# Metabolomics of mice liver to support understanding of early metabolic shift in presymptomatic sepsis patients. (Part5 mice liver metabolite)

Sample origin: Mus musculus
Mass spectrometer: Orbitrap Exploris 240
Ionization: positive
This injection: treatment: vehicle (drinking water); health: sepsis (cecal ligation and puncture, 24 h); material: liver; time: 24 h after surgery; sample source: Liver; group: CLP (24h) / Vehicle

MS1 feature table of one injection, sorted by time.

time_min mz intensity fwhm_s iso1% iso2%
6.91 696.869 2.6e5 3 85 -
6.91 741.573 2.2e5 3 - -
6.91 764.406 1.3e5 11 - -
6.91 764.632 1.1e5 5 - -
6.91 173.961 8.9e4 63 - -
6.92 313.155 8.1e5 3 - -
6.92 456.282 7.4e5 3 - -
6.92 696.439 4.5e5 3 - -
6.92 234.134 3.7e5 2 - -
6.92 636.693 3.3e5 3 76 -
6.92 357.236 3.2e5 3 - -
6.92 348.722 3.1e5 4 - -
6.92 309.181 2.9e5 3 - -
6.93 784.752 6.8e5 3 124 -
6.93 556.758 5.1e5 3 69 -
6.93 267.168 4.7e5 3 - -
6.93 146.118 2.5e5 3 - -
6.93 819.952 1.4e5 5 - -
6.93 807.430 1.3e5 6 - -
6.93 374.228 9.6e4 4 - -
6.93 650.353 8.8e4 4 - -
6.94 733.084 7.8e5 3 145 -
6.94 530.301 6.3e5 2 - -
6.94 463.726 4.4e5 3 - -
6.94 689.711 4.0e5 2 - -
6.94 831.793 3.5e5 3 - -
6.94 665.377 3.3e5 6 - -
6.94 863.431 2.7e5 3 111 -
6.94 812.422 2.7e5 4 102 -
6.94 624.348 2.4e5 3 - -
6.94 503.228 2.4e5 3 - -
6.94 364.223 2.3e5 6 - -
6.94 741.082 1.9e5 3 - -
6.94 350.207 1.9e5 9 - -
6.94 759.419 1.7e5 5 - -
6.94 116.986 1.5e5 68 - -
6.94 208.133 7.6e4 11 - -
6.95 539.645 7.5e5 2 78 -
6.95 629.301 7.3e5 3 82 -
6.95 379.249 6.7e5 3 - -
6.95 662.856 6.2e5 3 86 -
6.95 808.965 5.9e5 2 96 -
6.95 294.179 4.7e5 3 - -
6.95 227.175 4.5e5 3 - -
6.95 593.682 4.1e5 2 92 -
6.95 360.213 3.6e5 3 - -
6.95 298.163 2.9e5 3 - -
6.95 272.197 2.7e5 3 - -
6.95 498.804 2.5e5 5 - -
6.95 562.194 2.4e5 3 - -
6.95 87.044 1.6e5 12 - -
6.95 408.251 1.5e5 3 - -
6.95 332.218 1.5e5 4 - -
6.95 878.475 1.5e5 5 - -
6.95 201.112 1.4e5 3 - -
6.95 237.170 1.2e5 7 - -
6.96 933.463 4.2e5 3 - -
6.96 933.583 4.1e5 3 - -
6.96 453.344 3.7e5 3 - -
6.96 798.414 3.3e5 3 80 -
6.96 115.075 3.2e5 4 - -
6.96 798.664 2.7e5 3 - -
6.96 933.169 2.5e5 3 - -
6.96 699.661 1.3e5 3 - -
6.97 933.407 4.4e5 3 - -
6.97 933.524 4.2e5 3 - -
6.97 301.152 3.6e5 3 - -
6.97 933.286 3.3e5 4 - -
6.97 933.228 2.9e5 3 - -
6.97 933.642 2.8e5 3 - -
6.97 936.402 1.6e5 4 - -
6.97 283.175 9.5e4 6 - -
6.97 263.889 8.5e4 6 - -
6.99 401.262 7.0e5 3 - -
6.99 435.240 6.0e5 3 - -
6.99 933.347 3.7e5 3 - -
6.99 632.335 3.5e5 2 - -
6.99 440.266 3.4e5 3 - -
6.99 771.085 2.5e5 2 - -
6.99 842.444 2.1e5 3 129 -
6.99 933.701 1.6e5 3 - -
6.99 281.196 1.4e5 6 - -
6.99 415.292 1.3e5 3 - -
6.99 719.426 1.1e5 3 - -
7.00 826.686 8.6e5 3 182 -
7.00 902.111 7.6e5 3 - -
7.00 708.946 6.9e5 3 - -
7.00 709.017 5.7e5 3 - -
7.00 708.874 5.2e5 3 - -
7.00 709.089 5.0e5 3 - -
7.00 826.603 4.0e5 3 - -
7.00 708.732 3.8e5 3 - -
7.00 767.394 3.6e5 3 - -
7.00 724.673 3.2e5 3 - -
7.00 632.084 2.8e5 3 - -
7.00 767.549 2.8e5 3 - -
7.00 828.601 2.6e5 3 100 -
7.00 831.176 2.4e5 3 - -
7.00 767.472 2.2e5 3 - -
7.00 197.117 1.3e5 9 - -
7.00 828.431 1.3e5 6 - -
7.00 826.436 1.0e5 4 - -
7.00 100.112 7.7e4 6 - -
7.01 618.098 9.3e5 3 115 -
7.01 902.020 9.0e5 3 - -
7.01 901.929 8.6e5 3 - -
7.01 901.839 7.6e5 3 - -
7.01 763.633 7.5e5 3 - -
7.01 827.185 7.3e5 3 - -
7.01 827.268 6.1e5 3 - -
7.01 902.201 5.9e5 3 - -
7.01 299.110 5.6e5 2 - -
7.01 344.255 5.5e5 3 - -
7.01 901.747 5.4e5 3 - -
7.01 763.711 5.4e5 3 - -
7.01 708.803 5.1e5 3 - -
7.01 902.292 4.9e5 3 - -
7.01 823.796 4.8e5 3 158 -
7.01 901.655 4.3e5 3 - -
7.01 618.888 3.5e5 3 - -
7.01 765.093 2.7e5 4 - -
7.01 828.682 2.1e5 3 - -
7.01 366.237 2.1e5 5 - -
7.01 665.708 2.0e5 3 - -
7.01 764.939 1.9e5 3 - -
7.01 140.107 1.3e5 5 - -
7.01 120.102 9.5e4 7 - -
7.01 333.300 8.6e4 7 - -
7.01 144.066 7.3e4 5 - -
7.02 423.275 8.4e5 3 47 -
7.02 227.212 6.0e5 3 - -
7.02 765.019 3.2e5 4 - -
7.02 197.078 3.0e5 3 - -
7.02 783.686 2.6e5 3 - -
7.02 318.181 2.5e5 3 - -
7.02 294.215 2.5e5 3 - -
7.02 195.099 2.3e5 3 - -
7.02 780.423 1.9e5 4 - -
7.02 626.392 1.3e5 3 - -
7.02 113.096 1.1e5 6 - -
7.02 102.091 8.2e4 6 - -
7.03 762.413 4.2e5 3 145 -
7.03 563.810 3.2e5 3 - -
7.03 783.936 2.5e5 3 - -
7.03 627.149 1.9e5 3 - -
7.03 116.107 1.8e5 5 - -
7.03 627.351 1.5e5 3 - -
7.03 891.488 1.4e5 5 - -
7.03 317.125 1.1e5 4 - -
7.03 783.435 1.1e5 5 - -
7.03 128.071 8.7e4 9 - -
7.04 445.288 8.5e5 3 43 -
7.04 509.074 5.7e5 3 - -
7.04 508.873 5.2e5 3 - -
7.04 509.274 5.0e5 3 - -
7.04 641.586 4.0e5 3 - -
7.04 662.824 3.5e5 3 - -
7.04 212.176 3.0e5 3 - -
7.04 509.475 2.3e5 3 - -
7.04 649.570 2.2e5 3 - -
7.04 855.112 1.9e5 3 - -
7.04 675.382 1.9e5 3 120 -
7.04 99.044 1.5e5 8 - -
7.04 642.339 1.3e5 3 - -
7.04 231.159 1.0e5 3 - -
7.05 213.110 2.8e5 3 - -
7.05 141.091 2.2e5 17 - -
7.05 158.118 2.1e5 5 - -
7.05 69.070 2.1e5 6 - -
7.05 735.407 1.5e5 3 - -
7.05 741.914 1.3e5 3 - -
7.05 271.115 1.2e5 6 - -
7.06 467.302 8.0e5 3 55 -
7.06 203.121 6.4e5 4 - -
7.06 707.386 5.8e5 3 114 -
7.06 364.234 5.0e5 3 - -
7.06 552.300 4.0e5 3 - -
7.06 636.811 1.8e5 3 - -
7.06 123.080 1.6e5 35 - -
7.06 141.102 8.2e4 5 - -
7.06 225.110 8.0e4 9 - -
7.07 707.638 7.1e5 3 53 -
7.07 453.344 3.8e5 3 - -
7.07 325.222 3.5e5 5 - -
7.07 823.434 9.6e4 6 - -
7.08 376.226 7.2e5 5 - -
7.08 658.791 6.3e5 3 - -
7.08 679.132 5.3e5 3 - -
7.08 678.881 5.2e5 3 - -
7.08 856.453 4.1e5 3 - -
7.08 769.609 3.6e5 3 75 -
7.08 678.630 3.0e5 3 - -
7.08 856.788 2.3e5 3 - -
7.08 828.229 2.1e5 3 - -
7.08 398.208 1.7e5 4 - -
7.08 664.331 1.5e5 3 - -
7.10 506.830 8.7e5 3 65 -
7.10 489.315 8.1e5 3 53 -
7.10 769.243 7.6e5 3 - -
7.10 769.152 6.6e5 3 - -
7.10 769.335 6.6e5 3 - -
7.10 845.866 6.0e5 3 65 -
7.10 846.067 5.6e5 3 - -
7.10 845.966 5.6e5 3 - -
7.10 616.388 5.2e5 3 94 -
7.10 846.167 5.1e5 3 - -
7.10 769.427 4.8e5 5 - -
7.10 705.223 4.4e5 3 - -
7.10 769.061 4.2e5 3 - -
7.10 840.244 3.7e5 3 - -
7.10 769.517 3.7e5 4 - -
7.10 449.276 2.8e5 4 - -
7.10 832.721 2.6e5 3 - -
7.10 827.434 2.5e5 3 - -
7.10 705.140 2.4e5 4 - -
7.10 839.993 2.2e5 3 - -
7.10 770.703 2.2e5 5 - -
7.10 694.641 1.9e5 3 - -
7.10 787.689 1.9e5 5 - -
7.10 471.258 1.9e5 3 - -
7.10 705.307 1.8e5 3 - -
7.10 787.436 1.7e5 6 - -
7.10 705.056 1.7e5 3 - -
7.10 828.481 1.5e5 3 - -
7.10 654.731 1.5e5 3 148 -
7.11 708.933 9.0e5 3 68 -
7.11 88.022 7.1e5 3 - -
7.11 856.399 4.3e5 3 - -
7.11 684.131 4.0e5 3 - -
7.11 167.107 4.0e5 5 - -
7.11 768.971 3.7e5 5 - -
7.11 771.947 3.6e5 3 - -
7.11 684.382 3.5e5 3 - -
7.11 845.764 3.1e5 4 159 -
7.11 171.138 2.6e5 198 - -
7.11 834.766 1.7e5 3 - -
7.11 139.112 1.2e5 8 - -
7.12 511.328 7.9e5 3 - -
7.12 753.412 5.9e5 4 83 -
7.12 620.009 5.7e5 3 111 -
7.12 719.050 4.4e5 3 122 -
7.12 764.903 2.2e5 3 - -
7.12 118.979 1.3e5 26 - -
7.12 130.963 1.1e5 44 - -
7.13 533.341 8.3e5 3 - -
7.13 281.184 6.2e5 4 - -
7.13 861.311 6.0e5 3 - -
7.13 860.911 6.0e5 3 - -
7.13 718.093 5.9e5 3 - -
7.13 861.112 4.6e5 4 - -
7.13 717.427 4.3e5 3 - -
7.13 861.508 3.4e5 3 - -
7.13 184.133 2.7e5 3 - -
7.13 306.155 2.4e5 6 - -
7.13 615.511 2.3e5 3 - -
7.13 615.224 2.3e5 3 - -
7.13 146.118 1.4e5 8 - -
7.13 775.419 1.4e5 7 - -
7.14 219.138 8.2e5 3 - -
7.14 335.134 4.8e5 3 - -
7.14 301.162 4.2e5 3 - -
7.14 593.329 2.4e5 4 - -
7.14 269.136 2.4e5 3 - -
7.14 87.080 1.3e5 22 - -
7.15 229.227 9.2e5 3 - -
7.15 555.354 7.8e5 3 45 -
7.15 229.143 4.7e5 3 - -
7.15 366.176 4.5e5 3 - -
7.15 373.090 4.2e5 3 - -
7.15 844.797 3.9e5 3 - -
7.15 675.266 3.2e5 3 109 -
7.15 807.202 3.0e5 3 - -
7.15 241.141 2.9e5 4 - -
7.15 843.953 2.7e5 3 146 -
7.15 84.960 2.5e5 78 - -
7.15 128.107 2.1e5 3 - -
7.15 111.092 1.9e5 78 - -
7.15 209.115 1.3e5 7 - -
7.16 764.745 7.9e5 3 - -
7.16 764.856 7.9e5 3 - -
7.16 750.294 7.2e5 3 169 -
7.16 675.667 6.9e5 3 - -
7.16 688.472 6.4e5 4 - -
7.16 688.571 6.2e5 4 - -
7.16 750.741 6.2e5 4 - -
7.16 764.633 6.0e5 3 109 -
7.16 688.271 5.9e5 3 - -
7.16 750.853 5.8e5 3 - -
7.16 765.079 5.4e5 3 - -
7.16 844.081 5.0e5 3 - -
7.16 860.213 4.3e5 3 67 -
7.16 860.337 3.9e5 2 - -
7.16 765.191 3.4e5 3 - -
7.16 740.413 3.0e5 3 - -
7.16 860.088 2.8e5 3 94 -
7.16 168.138 2.2e5 4 - -
7.16 186.149 1.9e5 3 - -
7.16 88.968 1.5e5 59 - -
7.16 196.170 1.3e5 4 - -
7.17 675.367 8.7e5 3 57 -
7.17 699.580 8.0e5 3 59 -
7.17 699.680 7.6e5 3 - -
7.17 688.371 6.2e5 3 - -
7.17 577.367 5.9e5 3 - -
7.17 777.645 5.6e5 3 - -
7.17 688.671 4.9e5 3 - -
7.17 777.754 4.2e5 3 - -
7.17 107.085 3.9e5 7 - -
7.17 321.131 3.4e5 3 - -
7.17 699.478 3.2e5 4 - -
7.17 865.475 2.9e5 3 159 -
7.17 169.122 2.9e5 8 - -
7.17 724.402 2.6e5 3 - -
7.17 783.411 2.5e5 4 - -
7.17 81.070 1.7e5 9 - -
7.17 913.494 1.4e5 3 - -
7.18 685.539 7.7e5 3 - -
7.18 699.980 7.2e5 3 - -
7.18 777.199 7.0e5 3 123 -
7.18 799.295 6.8e5 3 204 -
7.18 959.551 5.6e5 5 - -
7.18 959.150 5.3e5 3 - -
7.18 599.380 4.9e5 3 - -
7.18 874.470 4.7e5 3 - -
7.18 959.754 4.6e5 3 - -
7.18 685.826 4.4e5 3 - -
7.18 685.683 4.3e5 3 - -
7.18 223.130 3.9e5 5 - -
7.18 777.087 3.0e5 5 - -
7.18 874.593 3.0e5 5 - -
7.18 573.287 2.4e5 5 102 -
7.18 90.977 2.3e5 28 - -
7.18 811.633 2.2e5 3 - -
7.18 804.418 2.1e5 5 - -
7.18 838.125 1.7e5 5 - -
7.20 888.607 9.2e5 3 - -
7.20 888.483 9.1e5 3 - -
7.20 888.357 7.8e5 3 61 -
7.20 696.390 7.1e5 3 - -
7.20 888.733 6.5e5 3 - -
7.20 713.386 6.1e5 3 - -
7.20 840.978 5.9e5 3 - -
7.20 792.427 5.9e5 3 - -
7.20 713.286 5.7e5 3 - -
7.20 792.314 5.7e5 3 - -
7.20 672.182 5.6e5 3 - -
7.20 713.187 4.9e5 4 - -
7.20 899.471 4.5e5 3 - -
7.20 560.487 4.2e5 3 - -
7.20 716.378 4.1e5 3 - -
7.20 921.504 3.9e5 3 - -
7.20 843.219 2.9e5 4 - -
7.21 686.591 9.0e5 3 - -
7.21 672.784 7.7e5 4 - -
7.21 839.979 6.6e5 5 - -
7.21 686.391 5.7e5 3 - -
7.21 857.735 5.6e5 3 168 -
7.21 646.535 5.0e5 3 - -
7.21 672.984 4.4e5 3 - -
7.21 792.205 4.2e5 5 89 -
7.21 698.412 3.7e5 3 87 -
7.21 789.542 3.5e5 3 - -
7.21 770.407 3.4e5 5 - -
7.21 806.313 2.5e5 3 - -
7.21 889.108 2.5e5 3 - -
7.21 163.977 2.4e5 153 - -
7.21 796.090 1.8e5 4 - -
7.22 756.829 8.4e5 3 - -
7.22 756.428 8.2e5 3 - -
7.22 756.629 7.1e5 3 - -
7.22 315.168 4.9e5 3 - -
7.22 273.167 4.3e5 4 - -
7.22 687.193 3.6e5 3 - -
7.22 117.091 2.9e5 5 - -
7.22 207.159 2.4e5 5 - -
7.22 572.494 2.3e5 3 - -
7.22 727.702 2.0e5 3 - -
7.22 211.133 2.0e5 19 - -
7.23 686.992 5.7e5 4 - -
7.23 898.494 3.6e5 3 - -
7.23 719.846 3.4e5 3 - -
7.23 889.480 2.6e5 3 - -
7.23 782.614 2.1e5 7 - -
7.23 164.984 1.8e5 43 - -
7.23 720.277 1.8e5 5 - -
7.23 322.915 1.5e5 29 - -
7.23 181.122 1.5e5 3 - -
7.24 827.645 9.3e5 3 79 -
7.24 710.270 8.3e5 3 - -
7.24 746.709 5.3e5 3 - -
7.24 839.815 4.8e5 3 - -
7.24 710.414 4.1e5 3 - -
7.24 839.651 3.8e5 3 - -
7.24 746.996 3.5e5 4 - -
7.24 101.060 3.2e5 7 - -
7.24 818.803 2.8e5 3 - -
7.24 870.653 2.4e5 3 - -
7.24 836.796 2.4e5 4 - -
7.24 782.714 2.3e5 4 - -
7.24 197.117 1.3e5 4 - -
